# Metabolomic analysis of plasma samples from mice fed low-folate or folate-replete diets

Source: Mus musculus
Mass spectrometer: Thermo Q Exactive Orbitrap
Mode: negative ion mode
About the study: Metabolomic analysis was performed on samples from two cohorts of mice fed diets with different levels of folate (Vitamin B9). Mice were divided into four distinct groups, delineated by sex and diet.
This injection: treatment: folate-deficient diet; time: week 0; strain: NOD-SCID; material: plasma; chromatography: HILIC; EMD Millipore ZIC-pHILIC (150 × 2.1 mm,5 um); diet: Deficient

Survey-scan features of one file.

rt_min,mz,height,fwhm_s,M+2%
7.13,221.082,5.8e4,17,-
7.13,292.087,4.5e4,20,-
7.14,107.934,2.7e5,234,-
7.14,116.067,5.5e4,12,-
7.14,280.903,4.6e4,54,-
7.16,223.799,4.7e5,111,-
7.16,158.046,2.7e5,14,-
7.16,75.009,2.7e5,13,-
7.16,299.137,2.7e5,16,-
7.16,633.179,1.4e5,138,-
7.16,157.026,1.0e5,13,-
7.16,239.060,7.7e4,20,-
7.16,238.128,7.6e4,86,-
7.16,868.266,6.5e4,14,-
7.16,153.092,6.2e4,24,-
7.16,132.030,4.9e4,12,-
7.18,194.069,8.6e4,14,-
7.18,244.119,8.2e4,24,-
7.18,113.036,6.8e4,14,-
7.18,241.120,6.3e4,16,-
7.18,290.038,5.2e4,16,-
7.20,253.036,1.3e5,13,-
7.20,151.033,8.6e4,6,-
7.20,197.082,6.3e4,22,-
7.20,252.920,5.5e4,19,-
7.22,221.801,3.3e5,111,-
7.22,215.057,8.3e4,53,-
7.22,117.069,7.4e4,12,-
7.22,227.794,7.3e4,109,-
7.22,121.082,7.2e4,13,-
7.22,850.905,5.9e4,14,-
7.22,759.857,5.5e4,24,-
7.24,171.067,3.3e5,19,-
7.24,225.796,2.9e5,110,-
7.24,250.923,2.8e5,16,-
7.24,137.061,1.6e5,12,-
7.24,127.077,1.5e5,19,-
7.24,869.270,1.4e5,5,-
7.24,330.997,1.3e5,15,-
7.24,213.001,9.0e4,15,-
7.24,325.042,8.4e4,11,-
7.24,152.987,6.9e4,13,-
7.24,250.145,6.5e4,15,-
7.24,155.108,6.4e4,50,-
7.24,171.042,6.0e4,25,-
7.24,251.004,5.0e4,13,-
7.24,330.001,4.8e4,14,-
7.24,371.975,4.7e4,22,-
7.24,386.183,4.4e4,70,-
7.26,868.839,2.9e5,29,-
7.26,152.024,2.4e5,14,-
7.26,294.994,1.7e5,19,-
7.26,168.078,1.4e5,19,-
7.26,241.958,1.1e5,18,-
7.26,190.073,9.8e4,15,-
7.26,108.020,8.7e4,14,-
7.26,362.115,7.3e4,11,-
7.26,252.023,6.5e4,13,-
7.26,390.982,5.4e4,15,-
7.26,179.021,5.0e4,12,-
7.26,181.051,5.0e4,14,-
7.28,364.982,5.0e5,15,48
7.28,248.925,3.8e5,19,-
7.28,173.008,3.0e5,14,-
7.28,868.983,2.3e5,35,-
7.28,253.020,2.3e5,15,-
7.28,869.126,2.0e5,12,-
7.28,255.135,1.1e5,15,-
7.28,759.983,5.5e4,15,-
7.28,293.998,5.2e4,16,-
7.28,342.136,4.4e4,98,-
7.28,241.109,4.4e4,33,-
7.28,832.575,4.2e4,57,-
7.28,630.181,4.1e4,45,-
7.30,281.115,3.5e5,19,-
7.30,239.959,2.7e5,18,-
7.30,868.410,1.7e5,29,-
7.30,310.130,8.5e4,81,-
7.30,227.093,5.9e4,134,-
7.30,151.019,4.3e4,18,-
7.30,349.008,4.2e4,12,-
7.32,250.072,1.9e5,18,-
7.32,372.972,1.6e5,19,-
7.34,198.865,1.5e5,163,-
7.34,295.131,5.3e4,28,-
7.34,320.896,4.2e4,40,-
7.34,150.042,4.1e4,13,-
7.36,304.067,1.5e5,14,-
7.36,305.030,6.9e4,11,-
7.36,125.036,4.7e4,37,-
7.38,181.037,1.9e5,13,-
7.38,368.076,4.2e4,19,-
7.40,319.068,5.3e5,15,-
7.40,868.696,2.7e5,44,-
7.40,243.088,6.1e4,87,-
7.40,850.738,5.9e4,20,-
7.40,908.925,5.0e4,32,-
7.40,908.675,5.0e4,35,-
7.42,404.939,8.2e4,13,-
7.42,529.066,7.4e4,18,-
